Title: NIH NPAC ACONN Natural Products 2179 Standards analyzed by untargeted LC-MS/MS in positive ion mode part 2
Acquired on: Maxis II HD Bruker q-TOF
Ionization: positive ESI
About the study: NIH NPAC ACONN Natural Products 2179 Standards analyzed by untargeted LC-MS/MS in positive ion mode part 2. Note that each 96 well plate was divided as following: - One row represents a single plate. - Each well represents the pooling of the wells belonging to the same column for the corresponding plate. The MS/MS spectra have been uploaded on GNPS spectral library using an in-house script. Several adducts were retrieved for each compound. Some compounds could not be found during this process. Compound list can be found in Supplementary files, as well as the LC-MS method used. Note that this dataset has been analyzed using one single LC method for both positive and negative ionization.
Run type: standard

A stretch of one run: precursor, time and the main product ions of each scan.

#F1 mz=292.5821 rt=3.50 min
162.050=1.00
95.007=0.94
233.078=0.93
104.012=0.83
129.025=0.81
224.077=0.78
211.090=0.74
156.051=0.73
214.251=0.68
153.043=0.66
161.047=0.64
146.007=0.64
155.042=0.62
79.021=0.54
191.046=0.53
205.053=0.53
212.098=0.51
172.992=0.47
173.992=0.45
148.110=0.45
224.162=0.45
148.034=0.43
125.009=0.40
154.977=0.39
156.035=0.38
122.093=0.38
172.034=0.38
127.017=0.37
150.056=0.37
128.024=0.37
157.964=0.36
214.058=0.36
147.006=0.36
287.020=0.35
196.045=0.35
172.951=0.35

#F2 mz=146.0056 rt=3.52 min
95.008=1.00
70.959=0.45
90.948=0.43
108.957=0.42
116.908=0.31
134.919=0.26
86.992=0.25
77.987=0.24
95.995=0.18
108.921=0.17
72.935=0.15
79.018=0.13
118.992=0.13
76.981=0.12
107.973=0.12
104.016=0.12
118.909=0.11
97.004=0.10
124.932=0.09
88.968=0.09
138.973=0.09
136.916=0.08
73.938=0.08
100.943=0.07
71.927=0.06
76.997=0.06

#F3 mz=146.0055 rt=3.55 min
95.008=1.00
104.014=0.45
76.995=0.42
90.943=0.34
100.943=0.28
126.966=0.26
125.007=0.23
136.910=0.22
107.988=0.22
71.961=0.19
107.952=0.17
125.958=0.16
92.945=0.16
88.908=0.15
87.923=0.15
116.907=0.14
74.971=0.14
135.925=0.13
124.928=0.13
106.925=0.12
86.002=0.11
135.907=0.11
87.905=0.10
115.976=0.10
116.982=0.10
118.942=0.09
134.920=0.08
98.956=0.07
97.007=0.06

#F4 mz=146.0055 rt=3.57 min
95.008=1.00
86.993=0.76
104.017=0.50
90.944=0.49
116.907=0.48
134.918=0.38
70.956=0.31
77.000=0.24
117.977=0.24
135.925=0.22
124.887=0.21
117.917=0.19
91.951=0.19
121.963=0.16
80.990=0.14
88.971=0.13
108.940=0.12
95.996=0.12
116.972=0.12
69.933=0.11
106.926=0.10
72.936=0.10
86.003=0.09
88.904=0.08
136.919=0.06
123.893=0.06

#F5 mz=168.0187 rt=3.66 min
101.997=1.00
108.016=0.92
100.001=0.87
101.005=0.54
138.019=0.49
109.006=0.43
120.980=0.32
111.005=0.32
110.013=0.32
102.968=0.28
125.991=0.24
92.991=0.22
152.000=0.21
138.990=0.15
87.020=0.15
83.978=0.13
91.984=0.12
133.988=0.12
134.952=0.11
155.020=0.11
144.927=0.10
95.022=0.10
74.086=0.10
106.075=0.09
95.991=0.08
99.012=0.08
120.007=0.08
80.020=0.07
129.016=0.07
90.948=0.07
137.008=0.07
100.975=0.06
165.952=0.06
105.972=0.06
112.003=0.06
134.922=0.06

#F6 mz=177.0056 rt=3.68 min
95.008=1.00
104.013=0.41
96.005=0.23
86.003=0.19
116.005=0.17
125.010=0.15
117.002=0.14
86.993=0.12
76.999=0.12
147.003=0.11
97.003=0.08
118.000=0.07
108.996=0.06
146.007=0.06
87.997=0.05
97.994=0.05
126.006=0.05
105.013=0.04
106.996=0.04
77.988=0.03
91.055=0.03

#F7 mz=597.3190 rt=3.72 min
597.326=1.00
567.313=0.39
566.815=0.32
84.080=0.20
567.815=0.13
557.808=0.10
120.080=0.08
558.304=0.08
551.810=0.08
568.317=0.07
581.820=0.07
572.809=0.07
573.313=0.06
582.314=0.06
552.813=0.06
582.828=0.06
552.311=0.05
592.286=0.05
208.132=0.05
538.318=0.04
548.814=0.04
537.805=0.04
479.182=0.04
543.812=0.04
573.811=0.03
563.807=0.03
337.192=0.02
579.278=0.02
553.319=0.02
112.075=0.02
566.301=0.02
425.238=0.02
521.177=0.02
437.185=0.02
308.164=0.02
414.237=0.02

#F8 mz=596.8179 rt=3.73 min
596.823=1.00
84.080=0.34
567.315=0.30
566.812=0.30
567.820=0.19
120.081=0.15
581.815=0.15
552.814=0.15
558.808=0.14
568.318=0.11
551.807=0.10
573.310=0.10
552.303=0.08
358.199=0.07
564.302=0.07
582.310=0.06
538.310=0.06
112.073=0.05
572.813=0.05
553.311=0.04
557.804=0.04
573.815=0.04
306.151=0.04
479.178=0.04
208.132=0.04
558.312=0.04
582.821=0.04
230.086=0.04
522.809=0.03
463.496=0.03
417.731=0.03
467.276=0.03
548.799=0.03
549.816=0.03
474.777=0.03
580.491=0.03

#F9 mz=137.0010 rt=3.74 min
95.009=1.00
86.992=0.65
95.998=0.64
104.012=0.53
86.004=0.29
97.003=0.24
77.988=0.18
104.999=0.11
116.003=0.10
74.012=0.08
80.013=0.08
102.954=0.07
105.016=0.06
77.975=0.06
99.003=0.05
77.005=0.05
92.947=0.05
107.989=0.04
134.980=0.03
74.970=0.03

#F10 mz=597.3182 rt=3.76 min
597.327=1.00
566.810=0.35
567.311=0.28
557.805=0.23
479.182=0.20
84.078=0.20
419.168=0.17
461.164=0.12
582.310=0.12
572.813=0.12
587.818=0.11
536.804=0.10
573.840=0.09
477.248=0.09
158.040=0.08
559.810=0.08
567.807=0.08
558.799=0.08
521.184=0.08
563.804=0.08
543.300=0.07
552.817=0.07
437.185=0.07
538.814=0.07
120.079=0.07
299.152=0.06
558.307=0.06
544.321=0.06
551.808=0.06
350.187=0.06
319.660=0.06
150.097=0.06
253.121=0.05
553.704=0.05
248.164=0.05
568.308=0.05

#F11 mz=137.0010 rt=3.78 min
95.008=1.00
86.992=0.50
95.998=0.50
86.001=0.34
116.004=0.28
104.015=0.21
87.998=0.10
102.955=0.09
77.002=0.08
104.992=0.07
96.999=0.06
86.959=0.06
125.012=0.05
77.986=0.05
94.986=0.05
110.079=0.05
97.991=0.04
90.001=0.04
105.042=0.04
108.010=0.03

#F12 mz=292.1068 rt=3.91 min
263.069=1.00
264.072=0.21
292.108=0.18
235.074=0.08
262.063=0.07
207.054=0.03

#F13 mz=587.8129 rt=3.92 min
587.816=1.00
557.804=0.28
84.079=0.17
558.310=0.13
558.818=0.13
543.811=0.08
120.079=0.07
573.321=0.06
572.843=0.05
573.813=0.05
559.306=0.04
572.764=0.04
544.305=0.04
488.277=0.04
572.805=0.04
548.857=0.04
112.070=0.03
207.136=0.03
188.061=0.03
309.163=0.03
428.252=0.03
440.734=0.03
361.195=0.03
579.325=0.03
374.178=0.03
559.817=0.03
358.207=0.03
548.805=0.03
86.096=0.03
431.230=0.03
273.173=0.03
359.693=0.03
404.730=0.03
134.101=0.03
351.682=0.03
292.104=0.03

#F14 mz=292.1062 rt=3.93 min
263.067=1.00
292.105=0.21
264.072=0.14
172.947=0.09
207.085=0.08
235.071=0.08
262.061=0.08
154.981=0.06
157.962=0.06
130.066=0.06
234.060=0.05
190.964=0.04
198.088=0.04
140.955=0.04
231.925=0.04
263.238=0.03
192.903=0.03

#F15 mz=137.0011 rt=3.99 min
95.009=1.00
86.993=0.36
95.998=0.22
77.987=0.22
104.016=0.17
102.947=0.12
125.001=0.09
72.991=0.07
86.002=0.06
97.005=0.06
88.002=0.06
94.973=0.06
95.975=0.06
117.083=0.05
108.995=0.05
77.895=0.05
100.932=0.04
105.937=0.04

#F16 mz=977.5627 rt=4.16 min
299.200=1.00
253.196=0.55
300.206=0.29
217.120=0.24
399.253=0.14
271.206=0.09
343.226=0.06
218.125=0.05
107.085=0.05
197.134=0.05
519.281=0.04
443.280=0.04
159.120=0.04
344.239=0.04
400.247=0.04
173.134=0.04
601.050=0.04
83.048=0.03
522.313=0.03
520.323=0.03
135.116=0.03

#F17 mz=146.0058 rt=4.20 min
95.009=1.00
86.001=0.35
116.909=0.29
77.987=0.22
95.999=0.19
104.011=0.16
106.998=0.15
108.973=0.11
118.923=0.11
118.903=0.10
123.965=0.09

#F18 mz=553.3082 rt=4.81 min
363.171=1.00
251.046=0.82
419.233=0.56
307.108=0.52
475.297=0.33
364.175=0.15
420.238=0.12
252.048=0.10
476.302=0.08
308.111=0.08
175.016=0.06
79.021=0.04
225.042=0.04

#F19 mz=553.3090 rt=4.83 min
363.172=1.00
251.046=0.99
307.109=0.69
419.237=0.69
475.301=0.39
364.176=0.13
420.238=0.12
476.303=0.09
252.049=0.09
308.117=0.07
147.115=0.05
79.020=0.05
175.017=0.03
299.063=0.03

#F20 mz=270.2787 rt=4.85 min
270.279=1.00
79.021=0.14
189.988=0.07
144.969=0.06
154.960=0.06
177.057=0.04
116.985=0.04

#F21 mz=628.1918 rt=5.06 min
355.070=1.00
225.042=1.00
299.061=0.88
285.010=0.60
371.103=0.48
223.064=0.46
91.057=0.39
356.070=0.27
359.028=0.25
167.055=0.22
300.062=0.20
226.043=0.19
73.046=0.18
372.108=0.17
283.028=0.17
429.088=0.15
357.066=0.13
281.049=0.13
297.082=0.11
303.019=0.10
445.121=0.10
373.090=0.10
286.011=0.10
149.044=0.10
301.061=0.09
207.033=0.09
267.000=0.09
268.977=0.08
227.021=0.07
224.065=0.07
360.031=0.05
446.121=0.05
430.091=0.05
282.052=0.05
287.007=0.04
298.080=0.04

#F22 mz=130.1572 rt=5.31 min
130.158=1.00
118.967=0.14
78.009=0.11
93.953=0.05

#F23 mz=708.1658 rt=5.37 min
708.172=1.00
358.068=0.02
301.061=0.02
266.313=0.02
300.056=0.01
302.824=0.01
365.140=0.01
362.026=0.01
285.006=0.01
91.056=0.01
374.985=0.01
228.051=0.01
475.389=0.01
357.069=0.01
298.076=0.01
360.325=0.01
472.305=0.01
382.300=0.01
623.974=0.01
150.041=0.01
314.074=0.01
268.971=0.01
365.223=0.01
409.263=0.01
324.397=0.01
325.091=0.01
301.036=0.01
546.660=0.01
692.290=0.01
387.132=0.01
692.582=0.01
284.812=0.01
549.231=0.01
219.909=0.01
223.068=0.01
449.114=0.01

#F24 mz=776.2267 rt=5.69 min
299.061=1.00
355.069=0.98
225.042=0.83
371.102=0.70
359.028=0.56
285.010=0.52
223.064=0.49
91.057=0.40
73.045=0.37
429.088=0.32
445.120=0.28
167.054=0.24
300.062=0.23
356.070=0.18
286.009=0.17
297.084=0.15
301.060=0.13
281.049=0.12
283.029=0.12
357.064=0.11
373.084=0.11
360.031=0.11
226.043=0.11
372.101=0.11
149.046=0.10
266.998=0.10
287.006=0.10
303.019=0.09
503.109=0.09
227.034=0.08
430.093=0.08
446.124=0.08
224.063=0.06
341.015=0.06
239.094=0.05
361.031=0.05

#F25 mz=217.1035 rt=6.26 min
80.948=1.00
150.973=0.70
156.964=0.69
114.909=0.65
123.930=0.60
138.933=0.59
154.934=0.56
133.932=0.55
171.935=0.49
137.932=0.29

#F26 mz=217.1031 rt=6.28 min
217.104=1.00
80.948=0.18
126.964=0.17
172.952=0.10
142.927=0.10
140.960=0.09
143.932=0.08
176.085=0.08
130.906=0.07
112.912=0.05

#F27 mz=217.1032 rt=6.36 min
94.904=1.00
139.922=0.57
116.975=0.56
135.926=0.42
114.903=0.30
200.066=0.29
142.947=0.28
138.910=0.28

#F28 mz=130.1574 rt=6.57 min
130.160=1.00
74.098=0.27
118.968=0.07

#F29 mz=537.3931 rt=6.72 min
537.395=1.00
282.273=0.22
283.286=0.07
299.303=0.07
128.953=0.05
115.966=0.04
388.956=0.04
162.997=0.04
107.964=0.04
301.172=0.04
459.311=0.04
281.302=0.03
525.907=0.03
217.112=0.03
337.859=0.03
409.805=0.03
90.977=0.03
139.114=0.02
269.866=0.02
217.077=0.02
484.056=0.02
257.015=0.02
368.892=0.02
284.326=0.02
432.934=0.02
496.961=0.02
393.208=0.02
189.016=0.02
318.101=0.02
336.801=0.02
414.025=0.02
495.394=0.02
477.050=0.02
281.155=0.02
370.130=0.02
444.351=0.02

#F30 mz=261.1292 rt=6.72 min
261.130=1.00
154.945=0.20
170.996=0.18
194.010=0.14
149.058=0.12
105.034=0.10
122.921=0.10
189.010=0.09
91.054=0.09
233.898=0.08
123.044=0.08
142.946=0.08
172.960=0.07
92.948=0.07
200.950=0.07
155.944=0.07
146.077=0.06
161.097=0.06
79.005=0.05
156.962=0.05
152.941=0.05
173.061=0.05
98.963=0.05
139.921=0.05
140.920=0.04
106.033=0.04
115.054=0.03
190.987=0.03
124.931=0.03
182.925=0.03
202.949=0.03
122.944=0.03
169.099=0.03
181.994=0.03
180.946=0.03
219.993=0.03

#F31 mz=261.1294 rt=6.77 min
261.130=1.00
194.010=0.32
154.949=0.23
170.996=0.18
156.961=0.14
189.011=0.14
215.113=0.10
104.910=0.09
180.988=0.09
137.183=0.09
155.955=0.07
193.879=0.07
203.065=0.07
81.068=0.07
169.911=0.06
124.933=0.06
126.972=0.06
246.912=0.05
105.034=0.05
178.116=0.05
227.893=0.05
171.999=0.05
224.942=0.05
92.947=0.05
160.942=0.04
171.906=0.04
79.021=0.04
122.944=0.04
177.021=0.04
180.942=0.04
210.882=0.04
134.099=0.04
251.909=0.04
232.999=0.04
189.091=0.04
133.907=0.03

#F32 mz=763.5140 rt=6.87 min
101.069=1.00
102.127=0.59
685.434=0.50
686.441=0.13
102.072=0.06
687.445=0.03

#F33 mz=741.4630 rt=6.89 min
663.453=1.00
495.266=0.88
439.204=0.60
607.392=0.53
383.140=0.49
551.329=0.40
664.458=0.34
608.392=0.21
327.079=0.21
496.270=0.20
440.207=0.14
552.335=0.13
384.143=0.10
307.109=0.06
251.042=0.05
495.202=0.04
363.177=0.04
685.434=0.04
147.114=0.04
328.081=0.04
441.210=0.03
665.468=0.03

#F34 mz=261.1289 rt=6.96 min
261.130=1.00
154.946=0.14
170.993=0.11
116.974=0.07
189.016=0.06
155.951=0.06
126.963=0.06
79.020=0.06
171.999=0.06
172.994=0.06
161.093=0.06
175.985=0.06
138.934=0.05
194.009=0.04
190.009=0.04
152.954=0.04
184.933=0.04
204.101=0.04
81.069=0.04
199.145=0.04
155.083=0.04
91.051=0.03
122.943=0.03
190.993=0.03
121.931=0.03
133.975=0.03
147.081=0.03
105.033=0.03
164.967=0.03
172.953=0.03
81.938=0.03
184.038=0.03
102.943=0.03
230.154=0.03
228.895=0.03
256.877=0.03

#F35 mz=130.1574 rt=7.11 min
130.159=1.00
116.971=0.14

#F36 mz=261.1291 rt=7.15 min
261.129=1.00
170.993=0.13
190.987=0.08
172.958=0.07
204.098=0.07
194.009=0.06
238.885=0.06
79.017=0.05
124.935=0.05
164.940=0.05
189.092=0.05
91.055=0.04
122.920=0.04
181.964=0.04
172.992=0.04
245.147=0.04
95.949=0.04
152.987=0.03
154.171=0.03
95.084=0.03
145.062=0.03
142.979=0.03
152.949=0.03
164.106=0.03
156.958=0.02
186.027=0.02

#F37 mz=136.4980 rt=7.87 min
95.008=1.00
95.998=0.82
86.992=0.79
104.014=0.50
86.002=0.41
77.987=0.25
90.947=0.11
99.006=0.09
97.001=0.09
87.927=0.07
118.946=0.07
116.005=0.06
72.937=0.06
108.957=0.05
125.011=0.05
105.002=0.04
101.999=0.04
111.917=0.04
99.123=0.03
73.930=0.03
71.006=0.03

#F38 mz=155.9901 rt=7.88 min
79.020=1.00
92.947=0.20
90.950=0.14
74.937=0.12
72.935=0.11
91.949=0.10
95.008=0.09
115.966=0.07
86.989=0.06
95.997=0.06
86.001=0.05
110.961=0.05
104.019=0.04
126.965=0.04
116.973=0.04
108.957=0.03
116.998=0.03

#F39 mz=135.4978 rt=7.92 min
95.009=1.00
95.998=0.96
90.947=0.78
86.992=0.63
72.936=0.58
108.959=0.28
87.903=0.23
104.014=0.22
118.944=0.10
98.987=0.09
116.001=0.08
98.962=0.08
113.013=0.07
90.919=0.07
78.014=0.06
86.001=0.06
105.919=0.06
123.947=0.05
130.965=0.05
118.920=0.05
105.942=0.05
77.987=0.05
107.948=0.05
87.930=0.05
89.044=0.05
100.944=0.04
89.068=0.04

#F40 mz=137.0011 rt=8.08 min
95.008=1.00
95.998=0.72
86.992=0.58
104.013=0.57
77.985=0.23
116.005=0.19
97.003=0.15
86.002=0.13
105.004=0.09
87.994=0.07
100.986=0.05
96.120=0.04
125.013=0.04
118.950=0.03
